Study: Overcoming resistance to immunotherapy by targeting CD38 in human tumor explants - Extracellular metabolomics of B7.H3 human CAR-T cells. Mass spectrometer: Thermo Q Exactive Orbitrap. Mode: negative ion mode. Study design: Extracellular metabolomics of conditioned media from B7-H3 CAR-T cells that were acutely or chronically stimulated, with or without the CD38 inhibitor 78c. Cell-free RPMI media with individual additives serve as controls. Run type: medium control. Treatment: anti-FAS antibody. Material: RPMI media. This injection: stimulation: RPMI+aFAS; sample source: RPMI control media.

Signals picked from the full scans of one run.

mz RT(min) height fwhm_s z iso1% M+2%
130.087 5.52 6.9e8 18 1 0 -
89.024 5.52 1.2e8 16 - - -
131.090 5.52 4.5e7 17 1 3 -
137.104 5.56 1.6e7 17 - - -
130.082 5.56 4.7e6 14 - - -
130.083 5.56 4.5e6 7 - - -
130.091 5.58 5.2e6 16 - - -
89.024 5.67 1.2e8 7 1 3 -
89.024 5.84 1.3e8 9 1 3 1
131.090 5.84 2.1e7 5 - - -
128.035 5.88 3.4e6 10 - - -
221.012 5.94 9.8e6 5 - - -
247.063 5.94 7.6e6 6 1 9 -
172.958 5.94 4.6e6 7 - - -
245.030 5.96 3.4e6 38 1 12 4
175.024 5.96 3.1e6 53 1 6 -
288.986 5.96 2.5e6 22 1 12 5
130.082 5.98 4.0e6 9 - - -
89.024 6.00 1.4e8 10 1 4 -
131.090 6.00 3.8e7 16 1 6 -
305.051 6.00 1.5e7 47 1 12 3
137.104 6.00 1.3e7 18 - - -
270.975 6.02 5.3e6 30 - - -
130.082 6.02 4.2e6 13 - - -
130.091 6.02 3.2e6 20 - - -
165.077 6.03 3.2e6 14 1 7 -
148.044 6.03 2.5e6 5 - - -
221.012 6.07 5.7e6 5 - - -
263.094 6.07 4.6e6 14 1 9 -
187.048 6.07 2.7e6 26 - - -
131.090 6.11 2.3e7 5 - - -
131.090 6.25 7.8e6 7 - - -
89.024 6.28 1.4e8 18 1 0 -
187.042 6.30 1.7e8 32 1 7 1
186.045 6.30 4.1e7 31 1 5 27
203.082 6.30 4.1e7 20 1 12 1
94.980 6.32 2.8e6 16 - - -
89.024 6.34 1.3e8 13 1 3 -
320.062 6.34 3.3e6 21 1 14 -
154.057 6.34 3.1e6 22 - - -
148.044 6.36 3.6e7 22 - - -
219.068 6.46 1.5e7 12 1 7 2
129.038 6.46 8.0e6 13 - - -
218.071 6.46 3.6e6 12 1 8 30
279.059 6.46 3.4e6 28 1 12 -
121.050 6.51 2.7e6 13 1 5 -
181.072 6.53 3.2e6 14 1 8 -
242.078 6.55 2.6e6 14 1 10 -
129.039 6.59 6.6e6 7 - - -
89.024 6.71 4.5e7 6 1 3 -
243.062 6.84 2.9e6 15 1 10 1
146.966 6.96 4.7e6 22 - - -
213.013 7.06 5.0e6 33 1 6 -
111.009 7.09 7.4e6 5 1 10 -
128.035 7.11 1.7e9 8 1 6 1
257.077 7.11 2.5e7 6 1 14 -
279.059 7.11 1.4e7 7 1 13 -
239.059 7.11 1.3e7 6 1 9 5
129.032 7.11 5.7e6 6 1 9 -
173.009 7.13 1.4e8 7 1 7 1
111.008 7.13 1.2e7 3 1 6 -
129.019 7.13 6.9e6 7 1 7 -
101.024 7.13 6.4e6 9 - - -
136.040 7.13 6.1e6 3 - - -
119.035 7.13 4.2e6 3 - - -
122.085 7.13 3.2e6 5 - - -
231.051 7.13 2.7e6 8 - - -
189.040 7.15 2.8e7 8 1 8 1
124.991 7.15 2.3e7 6 1 3 -
147.030 7.15 1.7e7 7 1 6 -
87.009 7.15 3.9e6 7 - - -
187.024 7.15 2.7e6 9 - - -
150.017 7.17 5.3e6 13 - - -
124.988 7.17 4.0e6 7 1 8 -
116.071 7.21 2.5e8 10 1 5 -
159.010 7.21 4.0e6 7 - - -
117.075 7.23 1.5e7 7 1 2 -
130.087 7.23 1.3e7 45 - - -
122.085 7.23 1.0e7 10 - - -
75.009 7.23 6.7e6 7 1 3 -
175.024 7.23 3.0e6 9 - - -
276.108 7.25 4.6e6 11 1 12 -
275.040 7.25 3.2e6 14 - - -
75.009 7.27 5.5e6 8 - - -
115.059 7.27 3.5e6 5 - - -
151.026 7.31 3.4e7 9 1 6 -
161.009 7.31 3.8e6 9 1 6 -
233.030 7.34 1.3e7 10 1 9 1
126.905 7.36 4.1e6 9 - - -
114.056 7.40 1.5e8 15 1 6 -
191.019 7.40 1.6e7 12 1 7 1
129.019 7.40 1.1e7 12 1 6 1
120.070 7.40 6.7e6 14 - - -
94.980 7.42 1.7e7 15 1 1 -
294.993 7.42 6.5e6 12 1 6 3
228.051 7.44 3.5e6 12 1 11 -
372.971 7.48 3.8e6 14 1 12 6
245.077 7.52 3.1e6 14 1 11 -
305.051 7.54 7.4e6 14 1 11 2
275.040 7.54 3.0e6 15 1 13 -
151.061 7.55 5.9e6 14 1 6 -
215.019 7.55 2.9e6 12 1 8 -
171.030 7.59 3.6e6 14 1 8 -
354.032 7.59 2.6e6 12 1 14 6
180.066 7.61 1.6e8 12 1 10 -
261.061 7.61 2.1e7 14 1 10 2
94.980 7.61 1.8e7 10 - - -
190.094 7.61 1.1e7 13 - - -
383.122 7.61 6.8e6 13 1 21 4
342.119 7.61 5.1e6 16 1 17 3
202.048 7.61 4.5e6 15 1 10 -
265.073 7.63 6.4e6 8 1 9 -
217.035 7.63 2.8e6 14 - - -
214.035 7.67 4.0e6 16 1 8 -
208.993 7.67 3.3e6 12 - - -
286.970 7.67 3.0e6 12 - - -
105.019 7.71 1.6e7 18 1 4 1
219.031 7.71 8.0e6 10 1 6 2
361.007 7.88 2.9e6 27 1 14 8
293.068 7.90 4.7e7 13 1 10 2
292.072 7.90 1.2e7 13 - - -
130.014 7.90 6.5e6 12 - - -
113.024 7.90 5.7e6 6 - - -
71.014 7.90 3.0e6 6 - - -
89.024 7.94 2.1e7 36 - - -
130.014 7.94 6.5e6 3 1 6 -
469.100 7.96 8.2e6 16 1 20 5
379.069 7.96 4.4e6 22 1 17 4
283.029 7.98 1.0e7 20 1 6 4
130.087 7.98 6.9e6 6 - - -
348.074 7.98 2.8e6 20 - - -
366.109 8.00 6.1e7 15 - - -
190.035 8.00 1.2e7 27 1 6 -
179.056 8.00 9.3e6 17 - - -
554.159 8.00 3.3e6 13 - - -
367.105 8.02 2.5e8 15 1 13 3
89.024 8.02 2.0e7 14 - - -
130.014 8.02 7.9e6 21 1 5 -
555.155 8.02 7.3e6 14 1 20 6
370.099 8.02 5.1e6 15 1 13 -
71.014 8.02 4.9e6 8 1 5 -
173.093 8.02 4.1e6 15 1 6 -
215.032 8.02 4.1e6 15 1 7 36
113.024 8.04 9.6e6 14 1 6 -
143.035 8.04 3.5e6 17 1 7 -
128.007 8.04 2.7e6 7 - - -
101.024 8.05 7.8e6 20 - - -
127.003 8.09 6.2e7 13 1 5 1
170.993 8.09 4.8e7 13 1 7 1
323.079 8.09 3.1e7 10 1 10 2
161.045 8.09 9.7e6 16 - - -
130.087 8.09 7.2e6 23 - - -
322.083 8.09 7.1e6 12 - - -
493.100 8.09 4.3e6 20 1 21 6
94.980 8.11 2.2e7 32 - - -
173.009 8.13 1.0e7 32 1 7 -
351.074 8.21 3.3e7 10 1 12 2
350.078 8.21 8.3e6 10 - - -
89.024 8.23 1.1e7 20 - - -
331.047 8.23 2.7e6 25 1 12 -
290.088 8.29 2.3e7 14 1 11 2
164.038 8.30 8.1e6 12 - - -
325.094 8.34 2.1e7 10 1 11 2
324.098 8.34 5.2e6 10 - - -
353.089 8.36 3.2e7 12 1 12 3
352.093 8.36 8.2e6 12 - - -
157.036 8.36 4.3e6 14 1 5 -
371.136 8.36 4.2e6 9 1 16 -
181.071 8.38 6.9e7 12 1 7 1
201.051 8.40 6.0e6 9 1 8 -
80.917 8.40 4.2e6 14 - - -
260.997 8.40 4.2e6 8 1 7 105
94.980 8.42 2.2e7 20 - - -
285.045 8.42 5.5e6 9 1 5 5
167.021 8.42 5.4e6 8 1 4 -
133.014 8.42 4.7e6 36 - - -
78.919 8.42 3.3e6 18 - - -
355.105 8.44 7.8e6 7 1 12 -
217.048 8.46 9.4e6 17 - - -
219.045 8.46 2.8e6 20 - - -
96.970 8.50 1.2e7 6 - - -
165.040 8.52 1.8e8 11 1 5 1
128.035 8.52 2.9e7 5 - - -
239.003 8.52 3.6e6 10 - - -
197.808 8.52 3.2e6 10 - - -
135.030 8.53 4.0e8 9 1 4 1
339.073 8.53 1.0e7 10 1 14 7
299.062 8.53 2.7e6 7 1 10 -
329.072 8.53 2.7e6 9 - - -
75.009 8.53 2.6e6 14 - - -
279.052 8.55 2.2e8 8 1 9 2
309.063 8.55 8.5e7 9 1 11 2
278.056 8.55 5.5e7 8 - - -
308.066 8.55 2.1e7 9 - - -
327.057 8.55 6.4e6 9 1 14 -
338.077 8.55 2.6e6 10 - - -
307.047 8.57 2.8e8 8 1 10 2
163.025 8.57 2.5e8 13 1 6 1
335.042 8.57 1.7e8 8 1 11 2
337.058 8.57 8.0e7 10 1 11 2
